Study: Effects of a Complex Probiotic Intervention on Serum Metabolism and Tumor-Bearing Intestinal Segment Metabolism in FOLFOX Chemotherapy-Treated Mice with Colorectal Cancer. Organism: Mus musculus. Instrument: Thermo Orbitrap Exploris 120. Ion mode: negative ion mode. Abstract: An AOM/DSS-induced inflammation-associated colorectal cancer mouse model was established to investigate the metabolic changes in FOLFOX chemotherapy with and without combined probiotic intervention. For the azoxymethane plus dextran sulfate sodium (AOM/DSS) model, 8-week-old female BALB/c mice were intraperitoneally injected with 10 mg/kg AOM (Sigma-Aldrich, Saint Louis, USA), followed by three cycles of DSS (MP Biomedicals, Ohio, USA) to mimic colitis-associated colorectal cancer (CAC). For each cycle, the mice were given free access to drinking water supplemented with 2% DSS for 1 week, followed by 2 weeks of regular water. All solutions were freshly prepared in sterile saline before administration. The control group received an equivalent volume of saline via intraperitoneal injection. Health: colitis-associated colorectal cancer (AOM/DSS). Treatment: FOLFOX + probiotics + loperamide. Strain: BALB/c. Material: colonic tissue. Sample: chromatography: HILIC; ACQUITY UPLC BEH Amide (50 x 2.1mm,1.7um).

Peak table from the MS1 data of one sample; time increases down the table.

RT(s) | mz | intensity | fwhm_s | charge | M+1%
200 | 663.999 | 3.0e5 | 3 | - | -
200 | 698.496 | 3.0e5 | 4 | - | -
200 | 657.494 | 3.0e5 | 6 | - | -
200 | 763.459 | 2.9e5 | 4 | 2 | 76
200 | 722.458 | 2.9e5 | 5 | - | -
200 | 209.003 | 2.9e5 | 5 | - | -
200 | 904.982 | 2.6e5 | 5 | - | -
200 | 894.028 | 2.5e5 | 3 | - | -
200 | 648.471 | 2.3e5 | 5 | - | -
200 | 595.490 | 2.2e5 | 5 | - | -
200 | 812.025 | 2.1e5 | 3 | - | -
200 | 554.488 | 2.0e5 | 7 | - | -
200 | 832.982 | 1.9e5 | 3 | - | -
200 | 73.000 | 1.9e5 | 6 | - | -
200 | 673.026 | 1.8e5 | 6 | - | -
200 | 816.933 | 1.8e5 | 6 | - | -
200 | 645.468 | 1.7e5 | 4 | - | -
200 | 361.235 | 1.5e5 | 6 | - | -
200 | 845.462 | 1.5e5 | 7 | - | -
201 | 364.058 | 1.5e6 | 3 | - | -
201 | 316.049 | 1.4e6 | 3 | - | -
201 | 282.056 | 1.3e6 | 3 | - | -
201 | 446.061 | 1.3e6 | 3 | - | -
201 | 187.108 | 1.1e6 | 3 | - | -
201 | 155.001 | 1.0e6 | 5 | - | -
201 | 564.037 | 9.8e5 | 4 | - | -
201 | 234.046 | 9.1e5 | 3 | - | -
201 | 233.085 | 8.3e5 | 3 | - | -
201 | 301.187 | 8.1e5 | 3 | - | -
201 | 704.499 | 7.2e5 | 3 | 2 | 43
201 | 622.495 | 7.1e5 | 3 | - | -
201 | 152.044 | 7.1e5 | 3 | - | -
201 | 528.064 | 6.4e5 | 3 | - | -
201 | 482.034 | 6.3e5 | 3 | - | -
201 | 246.108 | 6.0e5 | 2 | - | -
201 | 668.021 | 5.6e5 | 3 | - | -
201 | 213.016 | 5.2e5 | 3 | - | -
201 | 716.479 | 4.7e5 | 3 | - | -
201 | 628.474 | 4.4e5 | 7 | 2 | 42
201 | 580.505 | 4.4e5 | 3 | 2 | 50
201 | 675.478 | 4.2e5 | 3 | 2 | 41
201 | 810.462 | 4.0e5 | 3 | - | -
201 | 674.489 | 4.0e5 | 3 | - | -
201 | 834.008 | 3.9e5 | 3 | - | -
201 | 752.005 | 3.8e5 | 3 | - | -
201 | 592.485 | 3.7e5 | 3 | - | -
201 | 769.461 | 2.8e5 | 3 | - | -
201 | 634.476 | 2.8e5 | 4 | - | -
201 | 82.004 | 2.8e5 | 5 | - | -
201 | 138.987 | 2.8e5 | 3 | - | -
201 | 586.018 | 2.5e5 | 4 | - | -
201 | 715.492 | 2.5e5 | 3 | - | -
201 | 255.109 | 2.5e5 | 5 | - | -
201 | 166.983 | 2.5e5 | 5 | - | -
201 | 155.032 | 2.2e5 | 6 | - | -
201 | 400.031 | 2.2e5 | 4 | - | -
201 | 102.019 | 2.1e5 | 5 | - | -
201 | 687.459 | 1.9e5 | 5 | - | -
201 | 909.924 | 1.7e5 | 5 | 1 | 90
201 | 739.496 | 1.6e5 | 6 | - | -
201 | 159.029 | 1.5e5 | 5 | - | -
201 | 172.957 | 1.2e6 | 5 | - | -
201 | 87.008 | 8.7e5 | 4 | - | -
201 | 281.107 | 8.7e5 | 7 | - | -
201 | 154.947 | 8.6e5 | 3 | - | -
201 | 182.031 | 7.3e5 | 5 | - | -
201 | 173.008 | 6.5e5 | 3 | - | -
201 | 147.029 | 5.1e5 | 3 | - | -
201 | 196.993 | 4.7e5 | 3 | - | -
201 | 190.035 | 4.6e5 | 5 | - | -
201 | 158.043 | 4.5e5 | 3 | - | -
201 | 171.077 | 4.5e5 | 3 | - | -
201 | 688.972 | 3.5e5 | 8 | - | -
201 | 94.980 | 2.9e5 | 5 | - | -
201 | 232.978 | 2.3e5 | 6 | - | -
201 | 112.988 | 2.3e5 | 6 | - | -
201 | 670.003 | 2.2e5 | 3 | - | -
201 | 111.008 | 2.1e5 | 5 | - | -
201 | 468.043 | 2.1e5 | 5 | - | -
201 | 686.469 | 2.0e5 | 3 | - | -
201 | 251.096 | 1.9e5 | 5 | - | -
201 | 728.460 | 1.8e5 | 3 | - | -
201 | 550.046 | 1.7e5 | 3 | - | -
201 | 163.024 | 1.6e5 | 3 | - | -
201 | 804.461 | 1.3e5 | 8 | - | -
202 | 191.019 | 9.6e5 | 4 | - | -
202 | 165.040 | 8.3e5 | 3 | - | -
202 | 155.020 | 6.7e5 | 4 | - | -
202 | 681.456 | 3.2e5 | 10 | - | -
202 | 386.040 | 2.7e5 | 4 | - | -
202 | 607.470 | 2.5e5 | 9 | - | -
202 | 604.466 | 2.3e5 | 4 | - | -
202 | 827.921 | 2.3e5 | 10 | - | -
202 | 233.029 | 2.2e5 | 8 | - | -
202 | 741.953 | 2.2e5 | 5 | - | -
202 | 693.437 | 2.1e5 | 9 | - | -
202 | 304.038 | 2.0e5 | 5 | - | -
202 | 722.949 | 1.8e5 | 5 | 2 | 75
202 | 72.993 | 1.5e5 | 3 | - | -
202 | 147.946 | 1.4e5 | 73 | - | -
